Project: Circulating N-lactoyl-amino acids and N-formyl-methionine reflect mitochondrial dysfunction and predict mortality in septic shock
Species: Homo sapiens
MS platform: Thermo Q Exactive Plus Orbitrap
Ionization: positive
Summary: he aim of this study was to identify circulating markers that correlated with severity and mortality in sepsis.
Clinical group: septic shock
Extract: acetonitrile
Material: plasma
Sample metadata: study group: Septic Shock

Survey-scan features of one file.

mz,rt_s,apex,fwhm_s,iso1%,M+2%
322.826,395,4.9e4,7,-,-
138.066,395,4.9e4,19,-,-
122.081,397,8.9e5,7,-,-
88.076,397,3.9e5,10,-,-
204.913,397,3.7e5,9,-,-
75.055,397,3.6e5,18,-,-
118.123,397,2.3e5,29,-,-
270.885,397,1.8e5,5,-,-
286.916,397,1.4e5,4,-,-
310.877,397,1.3e5,4,-,-
221.077,397,8.4e4,6,-,-
328.927,397,6.1e4,9,-,-
98.071,397,6.0e4,22,-,-
412.816,397,5.1e4,7,-,-
220.887,397,4.7e4,7,-,-
169.058,398,5.9e5,4,-,-
241.130,398,3.9e5,4,-,-
365.174,398,3.3e5,5,-,-
204.111,398,2.1e5,5,-,-
129.066,399,1.2e6,3,-,-
407.214,399,1.8e5,7,-,-
75.947,400,7.4e5,3,-,-
143.082,400,7.0e5,6,-,-
78.768,400,4.4e5,13,-,-
351.013,400,4.0e5,22,-,-
127.050,400,2.5e5,12,-,-
124.037,400,2.3e5,16,-,-
88.039,401,1.0e6,6,-,-
294.115,401,8.0e5,6,-,-
86.060,401,7.8e5,5,-,-
627.128,401,5.6e5,5,-,-
146.044,401,4.6e5,7,-,-
292.761,401,4.2e5,5,-,-
77.800,401,3.7e5,5,-,-
203.103,401,2.3e5,7,-,-
101.047,401,1.9e5,8,-,-
70.065,401,1.9e5,6,-,-
166.026,402,1.2e6,5,-,-
287.055,402,1.1e6,6,-,-
73.273,402,1.0e6,7,-,-
175.031,402,6.6e5,6,-,-
328.082,402,5.5e5,6,-,-
429.012,402,4.6e5,9,-,-
73.524,402,1.9e5,7,-,-
290.379,402,1.9e5,6,-,-
176.055,402,1.6e5,12,-,-
331.547,404,1.2e6,5,-,-
349.055,404,1.1e6,5,-,-
665.075,404,1.1e6,5,-,-
371.075,404,9.7e5,7,-,-
661.583,404,8.5e5,5,-,-
507.055,404,6.9e5,6,-,-
339.036,404,6.3e5,8,-,-
390.082,404,4.4e5,6,-,-
82.759,404,4.3e5,6,-,-
83.060,404,4.2e5,12,-,-
376.063,404,4.1e5,5,-,-
74.060,404,3.2e5,15,-,-
205.082,404,2.6e5,16,-,-
676.047,404,2.5e5,6,-,-
217.082,404,1.9e5,12,-,-
134.045,404,1.6e5,39,-,-
85.076,404,1.1e5,16,-,-
683.064,405,6.3e5,7,-,-
307.114,405,3.8e5,6,-,-
369.001,405,2.3e5,18,-,-
315.055,407,6.7e5,7,-,-
203.139,407,5.3e5,13,-,-
315.110,407,4.0e5,7,-,-
315.044,407,3.1e5,6,-,-
351.159,407,2.8e5,6,-,-
314.891,407,2.7e5,9,-,-
372.101,407,2.5e5,3,-,-
101.071,407,2.4e5,60,-,-
85.040,407,2.0e5,80,-,-
229.118,407,1.4e5,14,-,-
277.140,407,1.1e5,5,-,-
99.092,407,9.0e4,7,-,-
160.133,407,7.4e4,11,-,-
315.457,407,7.1e4,7,-,-
146.118,407,6.0e4,12,-,-
315.095,408,1.2e6,12,-,-
337.062,408,8.5e5,19,14,-
555.053,408,5.5e5,21,-,-
393.057,408,4.5e5,11,-,-
629.153,408,2.7e5,8,22,-
309.093,408,1.8e5,5,-,-
315.115,408,1.8e5,8,-,-
317.065,408,1.7e5,9,-,-
81.045,408,1.0e5,75,-,-
175.071,408,9.8e4,8,-,-
152.071,408,8.1e4,87,-,-
364.142,408,7.3e4,5,-,-
76.076,408,6.3e4,5,-,-
79.019,408,4.9e4,7,-,-
104.992,409,4.3e5,13,-,-
667.100,409,2.6e5,11,-,-
264.119,409,2.5e5,19,-,-
256.300,409,1.3e5,210,-,-
336.140,409,1.1e5,6,-,-
651.134,409,1.0e5,11,-,-
363.224,409,1.0e5,5,-,-
266.160,409,9.1e4,5,-,-
195.088,409,7.3e4,111,-,-
188.092,409,6.8e4,11,-,-
462.176,409,5.7e4,12,-,-
450.994,409,5.7e4,10,-,-
407.214,411,3.0e5,7,19,-
302.020,411,8.9e4,14,-,-
981.170,411,6.1e4,8,-,-
312.156,411,5.4e4,11,-,-
348.070,411,4.8e4,13,-,-
206.122,411,4.6e4,27,-,-
323.181,412,8.3e5,6,16,-
128.954,412,5.6e5,7,-,-
451.203,412,4.2e5,7,24,-
451.168,412,2.7e5,5,-,-
403.084,412,2.5e5,6,-,-
226.106,412,9.9e4,5,-,-
315.273,412,9.6e4,7,-,-
98.071,412,9.5e4,315,-,-
204.111,412,8.9e4,6,-,-
211.069,412,8.8e4,18,-,-
408.180,412,8.7e4,12,-,-
161.038,412,8.4e4,8,-,-
172.097,412,8.4e4,39,-,-
409.105,412,7.2e4,5,-,-
711.063,412,6.9e4,12,-,-
478.993,412,6.8e4,15,-,-
263.124,412,6.1e4,10,-,-
194.103,412,5.6e4,84,-,-
263.088,412,5.5e4,9,-,-
71.060,412,5.2e4,7,-,-
349.017,413,9.5e5,18,-,-
177.087,413,7.0e5,45,10,-
191.103,413,6.3e5,37,9,-
347.018,413,5.7e5,14,14,-
473.149,413,5.4e5,5,-,-
375.009,413,5.1e5,17,-,-
157.061,413,4.9e5,66,-,-
351.213,413,3.3e5,6,-,-
148.061,413,2.9e5,45,-,-
329.201,413,2.7e5,6,-,-
337.143,413,2.3e5,17,-,-
99.055,413,2.2e5,104,-,-
367.991,413,2.2e5,22,-,-
176.103,413,1.5e5,27,-,-
337.196,413,1.4e5,6,-,-
148.080,413,1.4e5,34,-,-
556.057,413,1.1e5,19,-,-
344.014,413,1.1e5,16,-,-
357.233,413,9.6e4,5,-,-
557.049,413,7.3e4,16,-,-
117.066,413,7.3e4,53,-,-
169.061,413,6.9e4,11,-,-
372.994,413,6.4e4,15,-,-
351.188,413,6.3e4,5,-,-
457.010,413,6.2e4,17,-,-
368.002,413,5.4e4,71,-,-
727.029,413,5.4e4,11,-,-
429.023,413,5.2e4,12,-,-
363.036,413,4.8e4,11,-,-
74.097,414,2.9e5,85,-,-
419.177,414,2.7e5,7,17,-
394.145,414,1.5e5,5,-,-
72.081,414,9.8e4,107,-,-
276.196,414,8.8e4,13,-,-
437.188,414,8.8e4,5,-,-
353.036,414,7.9e4,37,-,-
390.982,414,7.6e4,18,-,-
137.071,414,7.3e4,51,-,-
141.066,414,6.7e4,44,-,-
227.064,414,6.3e4,21,-,-
135.096,414,5.5e4,32,-,-
257.074,415,2.1e5,13,-,-
450.158,415,1.6e5,6,-,-
396.990,415,1.5e5,16,-,-
198.037,415,1.1e5,16,-,-
342.189,415,9.9e4,6,-,-
219.098,415,6.0e4,9,-,-
239.106,415,5.3e4,18,-,-
175.108,415,4.9e4,17,-,-
129.102,417,9.1e5,7,7,-
232.141,417,2.2e5,7,-,-
132.077,417,1.3e5,43,-,-
381.026,417,1.3e5,34,-,-
522.203,417,1.2e5,9,-,-
389.973,417,1.1e5,76,-,-
371.000,417,1.1e5,75,-,-
430.162,417,1.0e5,70,-,-
350.229,417,7.6e4,6,-,-
263.056,417,7.4e4,65,-,-
320.035,417,6.2e4,20,-,-
386.124,417,5.9e4,66,-,-
304.040,417,4.9e4,7,-,-
318.130,417,4.9e4,22,-,-
331.148,418,5.7e5,10,12,-
84.045,418,4.1e5,71,-,-
359.044,418,3.3e5,34,-,-
347.122,418,2.3e5,10,15,-
527.159,418,1.9e5,6,-,-
359.125,418,1.8e5,69,-,-
317.132,418,1.6e5,6,-,-
300.167,418,1.2e5,9,-,-
281.049,418,1.1e5,63,-,-
543.132,418,7.4e4,7,-,-
403.008,418,6.4e4,12,-,-
289.072,418,6.2e4,66,-,-
323.153,418,6.0e4,6,-,-
156.084,418,5.3e4,25,-,-
288.088,418,4.8e4,65,-,-
336.009,418,4.6e4,12,-,-
261.077,418,4.6e4,64,-,-
239.139,419,1.4e5,7,-,-
333.106,419,5.9e4,5,-,-
466.171,419,5.7e4,5,-,-
156.070,419,5.3e4,7,-,-
263.038,419,4.6e4,42,-,-
218.150,419,4.5e4,7,-,-
332.193,420,1.0e5,6,-,-
255.047,420,9.9e4,24,-,-
436.143,420,8.8e4,5,-,-
155.043,420,6.8e4,42,-,-
501.199,420,6.0e4,28,-,-
293.003,420,5.6e4,11,-,-
247.140,421,4.3e5,6,-,-
255.134,421,3.1e5,6,-,-
277.029,421,5.3e4,18,-,-
110.071,423,1.1e6,38,6,-
291.155,423,6.2e5,6,12,-
114.066,423,4.6e5,81,5,-
219.134,423,2.1e5,6,-,-
297.175,423,1.9e5,6,-,-
84.081,423,1.2e5,8,-,-
314.182,423,1.0e5,6,-,-
157.074,423,7.9e4,35,-,-
171.090,423,6.5e4,36,-,-
571.069,423,6.1e4,14,-,-
273.145,423,5.5e4,10,-,-
577.087,423,5.5e4,13,-,-
198.085,423,5.2e4,21,-,-
199.069,423,5.0e4,25,-,-
318.177,423,4.8e4,8,-,-
189.124,423,4.7e4,10,-,-
284.995,424,4.1e5,26,-,-
306.977,424,1.8e5,27,-,-
178.059,424,1.6e5,34,-,-
304.162,424,1.5e5,8,-,-
185.033,424,9.9e4,33,-,-
218.109,424,8.0e4,5,-,-
593.051,424,5.3e4,11,-,-
346.970,424,4.9e4,19,-,-
119.082,424,4.6e4,63,-,-
169.058,425,2.4e5,34,-,-
300.969,425,6.2e4,20,-,-
249.145,425,5.0e4,13,-,-
151.984,425,5.0e4,15,-,-
322.077,425,4.6e4,5,-,-
177.999,428,7.1e4,19,-,-
122.027,428,4.7e4,24,-,-
233.150,429,7.5e5,6,11,-
204.135,430,6.2e5,10,9,-
226.116,430,4.1e5,11,8,-
225.124,430,3.6e5,8,12,8
93.065,430,2.4e5,45,-,-
242.090,430,2.1e5,13,-,-
132.102,430,1.6e5,58,-,-
133.061,430,1.4e5,21,-,-
290.146,430,1.1e5,8,-,-
223.075,430,9.5e4,13,-,-
166.086,430,8.7e4,27,-,-
144.102,430,8.6e4,19,-,-
182.081,430,8.4e4,45,-,-
724.723,432,5.7e5,15,76,-
120.066,432,2.4e5,21,-,-
109.060,432,2.3e5,17,-,-
106.050,432,1.4e5,17,-,-
90.055,432,1.4e5,55,-,-
120.011,432,1.0e5,29,-,-
239.139,432,8.9e4,8,-,-
78.046,432,6.3e4,17,-,-
196.010,433,5.0e5,15,5,-
302.135,433,4.9e5,12,13,-
193.010,433,2.0e5,14,-,-
76.039,433,4.5e4,24,-,-
370.074,434,5.9e4,18,-,-
251.160,435,7.7e4,8,-,-
315.099,438,5.1e4,41,-,-
290.171,438,4.6e4,6,-,-
125.071,439,1.9e5,76,-,-
232.141,439,1.8e5,8,-,-
164.921,439,1.2e5,68,-,-
206.056,439,1.1e5,17,-,-
258.663,439,6.8e4,10,49,-
262.051,439,5.2e4,17,-,-
304.162,441,3.1e5,8,-,-
290.146,443,1.4e5,10,-,-
288.167,443,7.0e4,8,-,-
88.076,444,5.1e5,67,-,-
263.160,444,4.1e5,12,11,-
279.155,444,3.0e5,13,13,-
234.918,444,1.0e5,67,-,-
142.939,444,9.3e4,67,-,-
272.172,444,6.5e4,8,-,-
184.108,446,1.8e5,14,-,-
375.099,446,7.8e4,68,-,-
276.156,447,1.4e5,9,-,-
262.140,447,1.1e5,13,-,-
689.211,452,8.5e4,9,-,-
70.065,452,6.2e4,14,-,-
684.256,452,4.7e4,6,-,-
75.055,454,5.1e5,69,-,-
204.148,454,3.7e5,10,6,-
317.056,454,3.3e5,256,12,6
188.116,454,1.8e5,6,23,-
158.129,454,1.3e5,10,-,-
375.224,454,1.3e5,6,-,-
244.166,454,1.3e5,12,-,-
168.946,454,1.3e5,68,-,-
172.108,454,1.0e5,9,-,-
259.140,454,8.4e4,13,-,-
184.920,454,7.0e4,65,-,-
71.060,454,6.5e4,12,-,-
114.092,455,5.2e5,106,-,-
144.928,455,4.3e5,64,-,-
78.956,455,5.4e4,82,-,-
160.902,455,5.3e4,55,-,-
225.132,455,4.6e4,10,-,-
399.145,456,5.4e5,18,16,-
219.170,456,8.1e4,10,-,-
226.905,456,5.1e4,55,-,-
250.892,456,5.0e4,63,-,-
247.165,459,7.0e4,8,-,-
242.642,460,8.6e4,8,-,-
214.032,460,6.6e4,62,-,-
233.150,465,9.5e4,10,-,-
132.077,465,6.0e4,8,-,-
188.140,468,4.5e5,10,8,-
236.998,468,6.6e4,55,-,-
284.889,468,4.6e4,41,-,-
186.912,470,1.2e5,57,-,-
164.930,472,4.3e5,53,-,-
279.686,472,8.8e4,18,33,-
361.020,472,6.3e4,53,-,-
289.151,474,1.9e5,14,13,-
239.002,474,9.9e4,62,-,-
221.150,474,5.6e4,9,-,-
262.907,476,9.9e4,32,-,-
204.134,476,7.7e4,9,-,-
293.171,476,6.9e4,8,-,-
239.139,476,6.0e4,9,-,-
242.907,476,5.9e4,32,-,-
132.077,476,5.5e4,10,-,-
220.926,477,1.4e5,33,-,-
260.172,477,7.6e4,10,-,-
144.113,478,8.5e4,10,-,-
190.132,478,7.0e4,9,-,-
174.124,479,3.1e5,18,-,-
180.904,479,1.4e5,48,-,-
158.922,479,7.9e4,300,-,-
218.150,479,6.6e4,17,-,-
75.055,481,5.3e5,8,-,-
88.076,481,5.2e5,9,-,-
70.065,481,4.2e5,5,-,-
253.096,481,4.9e4,12,-,-
275.038,482,6.2e4,26,-,-
197.101,483,9.2e5,14,6,-
127.098,483,6.7e5,7,6,-
158.093,483,5.2e5,7,-,-
219.083,483,3.4e5,11,-,-
175.196,483,1.5e5,14,-,-
175.040,483,1.4e5,10,-,-
157.108,483,1.1e5,7,-,-
145.108,483,9.9e4,7,-,-
97.076,483,9.0e4,11,-,-
217.053,483,7.2e4,9,-,-
175.089,483,5.5e4,19,-,-
297.020,483,4.8e4,12,-,-
102.091,484,3.2e5,114,-,-
177.061,484,2.7e5,26,-,-
349.231,484,1.9e5,12,14,-
371.213,484,9.3e4,7,-,-
235.057,484,9.0e4,9,-,-
175.086,484,8.3e4,12,-,-
295.078,484,6.9e4,14,-,-
175.136,484,6.6e4,19,-,-
175.152,484,6.4e4,16,-,-
123.594,487,7.8e4,7,-,-
87.079,487,5.2e4,16,-,-
252.134,488,7.5e5,9,15,-
158.093,488,6.0e5,11,7,-
70.065,488,5.6e5,19,7,-
213.075,488,1.6e5,14,-,-
157.108,488,1.3e5,10,-,-
112.087,488,1.3e5,19,-,-
98.060,488,8.7e4,40,-,-
365.189,488,6.0e4,10,-,-
73.063,488,5.6e4,15,-,-
191.139,489,9.1e5,12,9,-
117.074,489,6.3e5,14,4,-
